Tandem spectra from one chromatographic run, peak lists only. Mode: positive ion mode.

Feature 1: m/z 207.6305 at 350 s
105.0342, 1000
179.0007, 703
143.9973, 693
206.1291, 624
131.0520, 594
136.0537, 594
175.1013, 584
173.1313, 564
125.9832, 535
89.0501, 505
166.0919, 505
111.0808, 495
196.1175, 495
196.0507, 485
195.0484, 475
197.0318, 475
183.0344, 465
95.0853, 406
150.0656, 396
165.1138, 356
125.8337, 337
84.0328, 297

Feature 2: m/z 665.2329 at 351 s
351.1208, 1000
337.1048, 640
352.1252, 226
338.1080, 136
419.1748, 131
311.1964, 130
440.1976, 115
337.1552, 106
129.1064, 98
663.3384, 95
353.2293, 92
295.2208, 90
432.7336, 90
371.2014, 89
230.1578, 84
650.4020, 82
339.1086, 80
337.6696, 79
455.3044, 78
195.1219, 77
658.3666, 77
168.1137, 74

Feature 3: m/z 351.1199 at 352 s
351.1202, 1000
209.1515, 172
114.0954, 150
105.0749, 147
171.0055, 147
322.1747, 140
212.0888, 135
198.1132, 132
349.3390, 132
237.0770, 130
278.2282, 130
315.1828, 130
206.1233, 125
153.0565, 120
253.1678, 120
196.1118, 117
239.2678, 117
243.0996, 117
349.1982, 117
164.1494, 115
175.1223, 115
136.9992, 110

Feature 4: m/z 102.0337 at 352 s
88.0227, 1000
79.0176, 844
91.0234, 169
97.0307, 164
80.0193, 131
91.0044, 100
88.0921, 69
97.9172, 67
90.9267, 53
99.9919, 33

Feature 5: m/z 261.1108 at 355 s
261.1137, 1000
186.1136, 244
212.0570, 233
220.0847, 229
169.0896, 221
229.1606, 221
259.2846, 214
218.1423, 206
228.1625, 202
209.1487, 198
215.0350, 191
227.1575, 183
184.0957, 176
244.9725, 172
257.0994, 160
126.1037, 149
203.0408, 145
181.1885, 137
197.1853, 130
243.1183, 126
183.0882, 122
220.1290, 122

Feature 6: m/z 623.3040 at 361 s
623.3051, 1000
425.3354, 246
425.7271, 205
443.3526, 197
241.1104, 183
509.2851, 178
506.9457, 175
385.6970, 169
621.3745, 169
621.4229, 169
149.9876, 167
337.1136, 167
366.1508, 167
140.1070, 164
225.1632, 161
446.7373, 161
620.3867, 161
277.2177, 153
308.3062, 150
460.3411, 150
463.2378, 150
546.2717, 150

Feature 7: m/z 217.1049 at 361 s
217.1053, 1000
204.1203, 693
186.8847, 426
206.1147, 398
173.1284, 381
171.0731, 375
128.0648, 364
195.1133, 364
194.1149, 358
168.0983, 352
183.0290, 352
163.1093, 341
146.0738, 330
195.0442, 324
203.1059, 318
177.1008, 295
205.1141, 284
160.9909, 250
181.9841, 250
204.0534, 244
137.1342, 239
199.0686, 239

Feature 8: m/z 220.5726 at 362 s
105.0334, 1000
209.0667, 625
179.0000, 531
160.9923, 469
197.0128, 361
218.0710, 289
203.1740, 231
161.9965, 222
215.0199, 217
213.1412, 181
189.0326, 169
193.1331, 167
121.1084, 147
106.0350, 144
88.0902, 139
119.0821, 139
158.0705, 136
197.0486, 136
218.8094, 131
111.0578, 122
213.0744, 122
148.0896, 119

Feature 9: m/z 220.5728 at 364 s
105.0325, 1000
209.0650, 481
160.9896, 307
197.0120, 292
218.0689, 288
106.0349, 181
178.1133, 146
203.1767, 146
209.9343, 139
164.9860, 137
88.0342, 133
209.0895, 129
210.0755, 129
211.0635, 129
178.9983, 126
126.0992, 122
218.9800, 122
163.8974, 120
168.9991, 118
94.0683, 111
204.9917, 109
121.0974, 102

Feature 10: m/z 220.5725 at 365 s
209.0641, 1000
105.0303, 691
218.0601, 569
219.0492, 471
177.1064, 455
203.1455, 415
160.9932, 398
164.0807, 390
179.0002, 390
174.0977, 382
194.9969, 350
181.0011, 342
212.9844, 342
186.1081, 317
197.0110, 309
198.7770, 285
195.0914, 260
163.0280, 236
136.0699, 146
118.9389, 41

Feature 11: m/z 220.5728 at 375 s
105.0334, 1000
209.0655, 487
179.0020, 282
160.9904, 261
197.0117, 238
215.0252, 127
218.0700, 113
210.0713, 72
180.0111, 68
209.0245, 67
92.8899, 65
163.0734, 64
186.0999, 61
189.1336, 60
209.1284, 58
106.0360, 57
117.0001, 55
122.0729, 54
161.9951, 54
214.1145, 54
214.9882, 53
150.9899, 52

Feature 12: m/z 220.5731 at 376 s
209.0637, 1000
105.0339, 875
197.0121, 588
160.9900, 566
163.0735, 314
179.0029, 298
218.0685, 231
215.0201, 224
83.0894, 111
107.0363, 106
197.0456, 102
199.0120, 102
79.8859, 98
133.0991, 98
106.0378, 96
205.1083, 96
210.0638, 96
164.9808, 94
178.0628, 94
162.9937, 93
178.1397, 93
86.0937, 91

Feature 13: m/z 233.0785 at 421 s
233.0787, 1000
172.0988, 180
173.0979, 94
87.0514, 92
189.1172, 92
99.0279, 88
172.1252, 82
203.1426, 79
179.1016, 78
99.0438, 73
198.1243, 73
174.0976, 72
192.1202, 72
215.1864, 72
105.0341, 70
142.0789, 67
209.0766, 64
146.0160, 50
174.9565, 47
210.2050, 47
211.0187, 41

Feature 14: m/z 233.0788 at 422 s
233.0793, 1000
172.0965, 229
176.1236, 71
197.1044, 67
189.1147, 66
210.1332, 65
103.0549, 61
191.0884, 61
105.0321, 57
78.9505, 52
139.0759, 50
211.0218, 49
163.1093, 44
164.0858, 43
180.0022, 43
152.1405, 34
173.1337, 23
146.0882, 14

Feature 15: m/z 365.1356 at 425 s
365.1370, 1000
347.3114, 121
151.0978, 77
125.1344, 57
89.0565, 57
363.3170, 52
254.1031, 49
271.7041, 46
339.1656, 46
81.0739, 44
348.3144, 44
349.3652, 44
334.2035, 43
324.2264, 40
343.2167, 38
152.1037, 37
251.1127, 37
293.1952, 37
305.1654, 37
128.1638, 37
163.0865, 37
84.0856, 36

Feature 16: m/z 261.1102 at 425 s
261.1123, 1000
250.1559, 150
230.1549, 148
165.0755, 140
124.0182, 136
122.1016, 134
186.1164, 134
172.0941, 109
119.0908, 89
227.1635, 82
259.0519, 72
143.0812, 70
248.0409, 70
142.9905, 54
143.1855, 45
207.1351, 12

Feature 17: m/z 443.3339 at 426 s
443.3351, 1000
441.3515, 61
285.1709, 55
389.1772, 55
123.1164, 51
315.0939, 48
343.1618, 47
141.0712, 45
233.0818, 45
226.1369, 41
339.1033, 38
407.0742, 37
384.1563, 36
335.2336, 36
355.2164, 35
180.1116, 34
260.0663, 33
299.2519, 33
330.9121, 33
101.0604, 33
283.1313, 33
121.1031, 32

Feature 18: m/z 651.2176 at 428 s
337.1047, 1000
338.1103, 200
648.4721, 138
649.4637, 116
649.3370, 101
647.4641, 60
553.4281, 55
336.1260, 54
337.6696, 51
649.2033, 51
177.1144, 49
337.1730, 48
647.4192, 48
648.3264, 46
233.1081, 45
249.1833, 44
425.2679, 44
647.4959, 43
153.1328, 42
319.1841, 42
240.1360, 41
284.1191, 41

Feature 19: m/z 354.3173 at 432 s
338.3397, 1000
331.3023, 878
332.3150, 628
172.0968, 500
331.7339, 466
166.0964, 453
311.2074, 439
313.2975, 432
303.3109, 419
169.1389, 412
95.0874, 392
139.1557, 385
312.9143, 385
323.3646, 378
93.0683, 372
111.0651, 372
227.1877, 372
139.1158, 365
223.0770, 365
75.0309, 358
197.0962, 358
225.1068, 358

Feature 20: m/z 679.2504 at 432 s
365.1346, 1000
337.1049, 785
677.4727, 232
366.1411, 133
150.0511, 123
338.1148, 119
629.3113, 119
365.1833, 113
551.4940, 104
142.0957, 101
463.2984, 101
119.0887, 98
367.2107, 96
484.0104, 93
291.1361, 91
367.1450, 91
304.1594, 90
144.0028, 88
527.0121, 88
677.2847, 85
378.3260, 84
519.4084, 82

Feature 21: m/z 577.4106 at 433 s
575.4119, 1000
397.3442, 674
365.1353, 321
366.1389, 192
191.1792, 175
337.1029, 175
398.3474, 175
215.1664, 148
133.0902, 144
143.1166, 142
155.1001, 142
242.1368, 142
262.1208, 135
261.1097, 127
339.1879, 127
399.3655, 127
460.7044, 127
193.1913, 123
575.4701, 120
267.2104, 118
529.2830, 118
84.0529, 116

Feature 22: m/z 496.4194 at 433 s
479.4006, 1000
283.1712, 715
177.1120, 664
252.1096, 482
174.1032, 453
122.1017, 445
221.1481, 438
254.0960, 431
269.1347, 431
480.3935, 409
266.2948, 401
210.0384, 394
477.3545, 394
493.4030, 394
360.2520, 387
478.3193, 387
261.1097, 380
284.1999, 380
496.4207, 380
89.0615, 372
127.1509, 372
405.3557, 372

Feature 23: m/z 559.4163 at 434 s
559.4157, 1000
557.4121, 130
446.2718, 103
322.6714, 98
161.0618, 94
337.1026, 94
540.5119, 89
235.0918, 78
192.1151, 77
281.2448, 74
117.0903, 73
349.2133, 73
464.2619, 72
325.2121, 70
479.3791, 70
349.2876, 69
401.2591, 69
240.2410, 68
539.4216, 65
365.1288, 64
213.1705, 61
311.1303, 61

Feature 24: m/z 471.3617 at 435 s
471.3627, 1000
469.3227, 140
261.1178, 115
453.3802, 106
453.3397, 94
207.1611, 86
139.9943, 83
265.1021, 81
221.0387, 76
269.2227, 75
362.7089, 74
217.1989, 73
87.0466, 72
454.3394, 72
151.1515, 63
277.1122, 63
253.2157, 62
134.1013, 61
326.2059, 61
331.1988, 60
395.3627, 60
267.1292, 59

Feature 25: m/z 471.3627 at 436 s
471.3633, 1000
469.3658, 125
451.3793, 117
114.0955, 93
243.1525, 89
224.1680, 88
240.1977, 88
277.2444, 86
90.9799, 81
427.3124, 81
116.0919, 80
331.1438, 80
396.1218, 78
209.2012, 76
217.1599, 76
371.0331, 75
156.0449, 73
277.1219, 73
313.2518, 72
187.1459, 71
224.0758, 71
254.1003, 71

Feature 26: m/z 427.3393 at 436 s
427.3375, 1000
411.3648, 237
284.9308, 187
114.0940, 180
233.0779, 180
225.0769, 173
125.1322, 161
310.3100, 156
309.1518, 149
253.1143, 147
420.7171, 147
177.1118, 145
85.0987, 142
353.1923, 140
291.2038, 135
175.1081, 130
393.3571, 130
107.0879, 128
408.3192, 128
409.3383, 128
210.1131, 114
255.2063, 114

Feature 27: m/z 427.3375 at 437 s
427.3368, 1000
411.3611, 262
225.1642, 109
425.3089, 103
240.0867, 100
357.9232, 90
191.1846, 87
253.1965, 83
409.3385, 78
365.9114, 76
167.0431, 74
102.0683, 72
115.0830, 72
189.1283, 71
144.0790, 69
166.0860, 67
99.0432, 66
149.1294, 66
243.2051, 66
395.3267, 66
245.2215, 65
341.2816, 63

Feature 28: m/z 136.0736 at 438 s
136.0738, 1000
135.0515, 611
136.1141, 431
135.0884, 236

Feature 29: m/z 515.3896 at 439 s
515.3915, 1000
173.0814, 100
212.0946, 88
433.2549, 87
276.1628, 84
163.0712, 81
201.0682, 80
279.1975, 78
477.8969, 77
146.0906, 70
289.1817, 68
307.0995, 65
311.2210, 65
325.2045, 65
498.3698, 65
262.1288, 64
226.1578, 63
171.0810, 61
206.1262, 60
513.3155, 60
219.0536, 58
285.1891, 57

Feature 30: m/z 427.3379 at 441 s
427.3366, 1000
381.3115, 108
298.3034, 92
175.1197, 85
315.3065, 83
409.2552, 81
215.1808, 77
257.1951, 76
225.1662, 75
380.3431, 75
387.3349, 75
340.1879, 74
411.3589, 74
215.1487, 72
237.1384, 72
347.2539, 72
425.3338, 72
373.9646, 70
111.0410, 69
324.3231, 69
156.1342, 68
256.2490, 68

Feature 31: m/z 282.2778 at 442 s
114.0934, 1000
243.2340, 909
181.8529, 844
121.1106, 805
165.0909, 792
149.1294, 779
186.1117, 714
125.1322, 688
125.0988, 675
200.1249, 675
266.2654, 662
109.0784, 649
169.1001, 649
252.2262, 649
207.2096, 623
219.2038, 623
135.1162, 610
94.0722, 597
209.1286, 597
127.1123, 571
185.1575, 571
181.1913, 558

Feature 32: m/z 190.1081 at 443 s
190.1099, 1000
130.0884, 772
87.0443, 567
148.1187, 235
173.0684, 185
168.9605, 154
161.0819, 147
163.0789, 85

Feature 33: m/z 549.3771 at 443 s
549.3756, 1000
337.1041, 963
339.1145, 310
471.3550, 257
545.3804, 240
108.0881, 237
540.8998, 237
247.8251, 233
547.8440, 233
338.1097, 223
547.3591, 223
239.1481, 210
339.2793, 203
300.1986, 200
365.1456, 180
521.8988, 180
92.9743, 177
259.1695, 177
244.1704, 173
509.3439, 173
158.0806, 170
529.0084, 170

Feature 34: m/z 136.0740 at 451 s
136.0767, 1000
120.0321, 550

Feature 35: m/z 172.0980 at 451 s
172.0981, 1000
130.0547, 288

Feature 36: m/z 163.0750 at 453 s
163.0728, 1000
116.0769, 610
106.0842, 521
139.9824, 512
149.0275, 463
118.9087, 325
105.0301, 171
130.9497, 41

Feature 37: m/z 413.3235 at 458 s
413.3264, 1000
148.9921, 351
233.1537, 303
350.3418, 299
183.1125, 294
85.0987, 284
95.0874, 275
203.1372, 275
175.0829, 265
181.1191, 265
411.1882, 265
282.1755, 261
172.0915, 256
325.1042, 251
334.3279, 251
372.7891, 251
337.1037, 246
267.2524, 242
255.0919, 237
395.2912, 237
411.3727, 237
393.3409, 232

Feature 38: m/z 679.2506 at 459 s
365.1367, 1000
337.1089, 321
366.1415, 195
338.1096, 176
675.4531, 151
647.7686, 135
676.4878, 132
241.1384, 124
663.4594, 118
328.7025, 103
184.1093, 93
245.0753, 93
439.2557, 90
664.4554, 89
677.4420, 83
269.1344, 81
436.3437, 81
632.3820, 81
346.1915, 78
493.8973, 78
624.0999, 77
339.1144, 76

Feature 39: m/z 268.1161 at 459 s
98.9840, 1000
268.1121, 866
186.1116, 848
233.2257, 661
212.1469, 562
153.1255, 544
172.0910, 518
179.1763, 518
124.1223, 509
228.1746, 482
209.0740, 447
101.0624, 438
96.0884, 402
185.1115, 402
144.0982, 384
165.1701, 384
187.1159, 384
251.2357, 384
139.1087, 366
223.0620, 366
85.0987, 348
173.0971, 348

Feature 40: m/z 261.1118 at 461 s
261.1104, 1000
202.1269, 155
107.0879, 150
130.0888, 135
252.0401, 135
132.1194, 126
243.1494, 111
259.2560, 111
186.1138, 106
242.1367, 106
239.1605, 91
221.1184, 84
186.8523, 81
209.1891, 76

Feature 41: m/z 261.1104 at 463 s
209.1573, 1000
115.9998, 902
242.0933, 815
123.0812, 778
185.1006, 753
179.0832, 741
109.0659, 679
99.0498, 655
227.1696, 655
101.0544, 642
192.1066, 605
244.1455, 593
256.2777, 593
259.1246, 556
97.0633, 457
173.0840, 432
243.1431, 358
192.1397, 333
255.9754, 247
202.1014, 161
122.9026, 136
204.8295, 62

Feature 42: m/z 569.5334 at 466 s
569.5259, 1000
337.1076, 306
529.2733, 203
252.1535, 170
317.2548, 152
567.3907, 150
282.2255, 148
178.0443, 138
284.3236, 136
365.1450, 136
126.0613, 132
185.1169, 132
418.0541, 130
318.2435, 118
114.1018, 114
313.0335, 114
133.0832, 112
443.3486, 112
167.1022, 110
145.0496, 107
442.3148, 107
153.1648, 105

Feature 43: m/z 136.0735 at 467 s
136.0745, 1000
95.0853, 301
95.0582, 228

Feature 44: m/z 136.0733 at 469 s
136.0724, 1000
136.0897, 971
135.0654, 631
135.0885, 622

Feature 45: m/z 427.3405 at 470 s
427.3387, 1000
425.3221, 136
425.3761, 116
207.1409, 111
213.1616, 106
425.2838, 105
340.6869, 100
171.1122, 97
359.2485, 97
411.3615, 94
253.1870, 91
271.1833, 88
401.8084, 88
169.1000, 86
421.9208, 86
219.1743, 83
199.1473, 81
123.0746, 80
394.3441, 80
299.2485, 78
341.2743, 78
365.1968, 78

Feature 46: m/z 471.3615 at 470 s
471.3640, 1000
469.4304, 213
469.3689, 211
163.1602, 201
189.1694, 198
261.1062, 177
119.0821, 165
224.0727, 165
187.1540, 152
205.1939, 152
429.3120, 141
430.1775, 141
440.3814, 139
270.2314, 136
277.2179, 136
453.3507, 136
137.1343, 134
176.8050, 134
173.1337, 131
255.1014, 131
379.2196, 126
397.3375, 123

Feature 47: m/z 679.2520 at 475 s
365.1365, 1000
337.1049, 883
365.1920, 248
663.4557, 241
366.1416, 230
664.4669, 167
201.9572, 137
555.9520, 131
571.6769, 126
497.3540, 122
243.1772, 117
233.0806, 111
234.0897, 111
243.0904, 107
294.3129, 106
203.0777, 102
254.0989, 102
368.2541, 102
85.0437, 100
309.2041, 100
367.2247, 100
364.6537, 98

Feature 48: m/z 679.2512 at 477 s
337.1043, 1000
365.1363, 958
366.1307, 378
677.4605, 225
167.0482, 207
219.1124, 169
384.1524, 164
313.2903, 153
378.9136, 143
302.1132, 141
345.1969, 139
388.9799, 139
568.3966, 136
224.0726, 131
257.1089, 129
143.1141, 127
239.1660, 127
630.5281, 124
260.9551, 122
492.3429, 122
146.1267, 120
664.4637, 120

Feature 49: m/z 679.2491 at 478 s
365.1364, 1000
337.1067, 303
366.1403, 180
172.1018, 92
676.5063, 89
338.1074, 84
221.0738, 80
321.2403, 75
257.1280, 72
367.1413, 72
383.1631, 69
664.4511, 66
243.0965, 63
289.1512, 63
249.1537, 61
384.1406, 60
470.2821, 60
218.9917, 59
365.2003, 58
582.3168, 58
594.3873, 58
175.1328, 55

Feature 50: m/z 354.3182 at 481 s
331.3031, 1000
354.3205, 766
313.2868, 333
149.1027, 325
172.0967, 303
332.3056, 303
161.0995, 268
99.0619, 260
147.0897, 255
217.0719, 251
117.0751, 247
114.0806, 242
135.0862, 242
313.2201, 242
338.2765, 238
153.1083, 229
227.1277, 229
226.2087, 221
313.1955, 221
254.2448, 216
297.2090, 212
101.0584, 208

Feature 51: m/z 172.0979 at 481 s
87.0447, 1000
160.8195, 984
114.1061, 886
114.0891, 804
126.9782, 787
125.0944, 738
146.0426, 623

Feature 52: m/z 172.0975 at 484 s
172.0935, 1000
87.0442, 658
126.1294, 404
106.0370, 356

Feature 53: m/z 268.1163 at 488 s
268.1152, 1000
172.1011, 822
186.1126, 664
101.0592, 347
207.0979, 207
208.0942, 207
173.1049, 204
191.1158, 197
187.0972, 186
109.1012, 179
186.1408, 179
98.9959, 175
194.0847, 175
136.0630, 171
249.1499, 154
100.0754, 132
147.0848, 132
193.0999, 118
251.2041, 107
201.9233, 96
137.1296, 86

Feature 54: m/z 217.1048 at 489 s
217.1062, 1000
158.0795, 260
109.0721, 256
199.1080, 232
178.1160, 204
175.1092, 196

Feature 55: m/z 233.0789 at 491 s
233.0793, 1000
172.0954, 199
87.0502, 102
172.1202, 71
185.8887, 71
176.0656, 68
205.1627, 68
191.1324, 67
191.0997, 63
189.0737, 61
177.1012, 60
194.0571, 60
163.1780, 50
186.8821, 49
173.1207, 48
190.1332, 42

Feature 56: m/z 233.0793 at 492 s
233.0796, 1000
172.0948, 289
173.0969, 201
216.1680, 139
130.0798, 117
164.0886, 102
162.1081, 98
191.0914, 94
202.1214, 94
87.0494, 90
231.1517, 90
199.0213, 86
117.0000, 84
192.0876, 80
174.1006, 72
208.9018, 72
216.1242, 59
185.8970, 49
141.9892, 31

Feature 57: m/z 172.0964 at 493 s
172.0992, 1000
111.0559, 524
139.0456, 524
153.0937, 467
114.0956, 295

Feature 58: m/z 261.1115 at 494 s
261.1154, 1000
245.1376, 141
185.1007, 115
101.0664, 112
186.1083, 112
178.9608, 107
202.0986, 105
173.0736, 90
188.0745, 85
204.1160, 85
227.1726, 83
144.0934, 81

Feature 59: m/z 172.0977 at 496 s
172.0993, 1000
114.0955, 563
93.0530, 243

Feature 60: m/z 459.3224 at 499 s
459.3225, 1000
457.3409, 519
443.3315, 339
177.0931, 293
457.2907, 293
189.1747, 260
141.1632, 251
246.2280, 243
115.0765, 239
127.1462, 230
429.3075, 230
317.1448, 226
425.7557, 222
121.0995, 218
256.1279, 218
379.2463, 218
439.3697, 218
158.9916, 213
273.2135, 213
457.4108, 213
457.5044, 213
133.9262, 209

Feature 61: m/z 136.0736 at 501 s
136.0718, 1000
89.0238, 382
109.0699, 325
117.9586, 191

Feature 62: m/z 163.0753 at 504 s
147.0943, 1000
163.0722, 815
132.0804, 722
117.0900, 407

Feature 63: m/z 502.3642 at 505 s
461.3412, 1000
479.3557, 760
499.4023, 513
243.1182, 500
471.3953, 420
338.1081, 373
184.8951, 367
407.2426, 367
460.3412, 367
215.1603, 360
463.3620, 360
155.0950, 347
264.1250, 347
214.1495, 327
365.0713, 327
453.2704, 327
229.1425, 313
480.3600, 313
391.2104, 307
254.0988, 293
313.2737, 293
348.9824, 287

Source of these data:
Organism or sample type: Homo sapiens
Acquired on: maXis (Bruker Daltonics maXis series)
Preparation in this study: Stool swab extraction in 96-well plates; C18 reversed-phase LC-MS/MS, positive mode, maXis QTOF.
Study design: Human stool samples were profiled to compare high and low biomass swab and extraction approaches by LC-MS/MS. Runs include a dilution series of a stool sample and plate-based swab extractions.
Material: human stool
Dataset: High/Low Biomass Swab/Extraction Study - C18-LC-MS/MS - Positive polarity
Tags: HighBiomass, LowBiomass
